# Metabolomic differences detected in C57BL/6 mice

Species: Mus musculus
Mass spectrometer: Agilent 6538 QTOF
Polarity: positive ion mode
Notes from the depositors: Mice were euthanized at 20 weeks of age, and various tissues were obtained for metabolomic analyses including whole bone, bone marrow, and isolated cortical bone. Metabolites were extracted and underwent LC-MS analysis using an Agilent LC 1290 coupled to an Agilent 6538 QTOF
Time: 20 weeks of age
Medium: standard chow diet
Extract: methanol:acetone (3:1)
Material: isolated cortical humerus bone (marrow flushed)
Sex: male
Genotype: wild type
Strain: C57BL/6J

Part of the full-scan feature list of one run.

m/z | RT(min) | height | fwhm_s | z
130.998 | 17.62 | 1.8e3 | 22 | -
111.940 | 17.62 | 1.8e3 | 29 | -
137.106 | 17.62 | 1.5e3 | 26 | -
126.961 | 17.67 | 1.5e3 | 11 | -
133.004 | 17.67 | 1.4e3 | 35 | -
113.006 | 17.71 | 1.0e4 | 142 | -
270.912 | 17.73 | 1.6e3 | 46 | -
142.974 | 17.76 | 2.8e3 | 33 | -
126.965 | 17.78 | 2.4e3 | 16 | -
108.077 | 17.78 | 1.4e3 | 14 | -
168.933 | 17.80 | 3.2e3 | 89 | -
158.972 | 17.83 | 2.3e3 | 57 | -
150.929 | 17.83 | 1.5e3 | 27 | -
143.991 | 17.83 | 1.4e3 | 19 | -
285.271 | 17.85 | 2.5e3 | 40 | 1
178.024 | 17.85 | 1.6e3 | 54 | -
136.110 | 17.89 | 2.9e3 | 12 | -
305.148 | 17.92 | 1.6e3 | 18 | -
130.922 | 17.96 | 2.5e3 | 31 | -
158.972 | 18.01 | 2.2e3 | 11 | -
100.928 | 18.03 | 6.5e3 | 10 | -
137.958 | 18.05 | 3.2e3 | 15 | -
111.940 | 18.05 | 2.4e3 | 30 | -
150.933 | 18.05 | 1.5e3 | 11 | -
136.057 | 18.10 | 3.2e3 | 60 | -
198.909 | 18.10 | 1.6e3 | 12 | -
137.106 | 18.12 | 1.4e3 | 20 | -
105.008 | 18.12 | 1.4e3 | 16 | -
143.149 | 18.12 | 1.4e3 | 5 | -
149.901 | 18.17 | 1.8e3 | 20 | -
243.936 | 18.17 | 1.6e3 | 78 | -
194.932 | 18.19 | 9.3e3 | 369 | -
305.154 | 18.19 | 1.9e3 | 18 | -
142.970 | 18.23 | 2.5e3 | 20 | -
99.998 | 18.23 | 2.1e3 | 163 | -
126.961 | 18.26 | 2.2e3 | 14 | -
240.953 | 18.26 | 2.1e3 | 78 | -
141.953 | 18.28 | 7.9e3 | 41 | -
100.953 | 18.28 | 7.4e3 | 15 | -
130.998 | 18.28 | 2.0e3 | 18 | -
134.093 | 18.30 | 1.4e3 | 15 | -
137.962 | 18.32 | 3.7e3 | 48 | -
210.906 | 18.32 | 1.4e3 | 11 | -
214.915 | 18.35 | 3.9e3 | 56 | -
413.261 | 18.35 | 3.2e3 | 20 | -
231.900 | 18.37 | 1.7e3 | 23 | -
102.053 | 18.39 | 2.7e3 | 27 | -
111.943 | 18.39 | 2.6e3 | 22 | -
226.948 | 18.39 | 2.2e3 | 31 | -
121.968 | 18.39 | 1.8e3 | 64 | -
143.995 | 18.39 | 1.5e3 | 48 | -
114.088 | 18.39 | 1.4e3 | 22 | -
166.936 | 18.44 | 3.2e3 | 210 | -
217.097 | 18.46 | 3.6e3 | 33 | -
1259.931 | 18.46 | 1.8e3 | 198 | -
130.155 | 18.48 | 1.6e3 | 31 | -
149.905 | 18.48 | 1.5e3 | 18 | -
192.937 | 18.51 | 4.3e3 | 222 | -
111.940 | 18.51 | 2.4e3 | 41 | -
150.929 | 18.51 | 2.3e3 | 29 | -
191.938 | 18.51 | 2.2e3 | 91 | -
285.276 | 18.53 | 2.3e3 | 42 | -
208.906 | 18.60 | 2.3e3 | 146 | -
217.103 | 18.62 | 4.4e3 | 15 | -
149.042 | 18.62 | 1.6e3 | 25 | -
158.972 | 18.67 | 2.7e3 | 10 | -
305.154 | 18.69 | 1.4e3 | 20 | -
107.947 | 18.71 | 8.1e3 | 196 | -
164.992 | 18.73 | 3.1e3 | 154 | -
110.941 | 18.78 | 5.9e3 | 174 | -
107.006 | 18.78 | 3.1e3 | 124 | -
138.101 | 18.78 | 2.0e3 | 7 | -
214.915 | 18.80 | 3.7e3 | 59 | -
108.957 | 18.82 | 4.1e3 | 229 | -
285.276 | 18.82 | 2.3e3 | 11 | -
172.856 | 18.85 | 2.8e3 | 44 | -
128.948 | 18.87 | 4.0e3 | 99 | -
142.970 | 18.87 | 2.8e3 | 18 | -
1243.957 | 18.87 | 2.2e3 | 229 | -
181.981 | 18.89 | 6.7e3 | 279 | -
138.994 | 18.89 | 2.8e3 | 272 | -
201.883 | 18.91 | 2.0e3 | 101 | -
133.008 | 18.91 | 1.5e3 | 5 | -
217.097 | 18.96 | 4.2e3 | 23 | -
132.899 | 18.96 | 3.5e3 | 192 | -
120.964 | 18.98 | 8.1e3 | 5 | -
230.884 | 18.98 | 5.2e3 | 138 | -
244.915 | 18.98 | 3.3e3 | 110 | -
240.953 | 18.98 | 2.1e3 | 90 | -
141.953 | 19.01 | 1.0e4 | 135 | -
246.857 | 19.01 | 2.9e3 | 99 | -
204.889 | 19.01 | 1.7e3 | 19 | -
130.155 | 19.01 | 1.7e3 | 42 | -
136.996 | 19.03 | 7.3e3 | 68 | -
114.955 | 19.05 | 4.8e3 | 124 | -
1559.909 | 19.05 | 1.6e3 | 244 | -
226.948 | 19.05 | 1.5e3 | 10 | -
250.174 | 19.05 | 1.5e3 | 31 | -
140.956 | 19.07 | 1.0e4 | 274 | -
100.928 | 19.07 | 9.9e3 | 83 | -
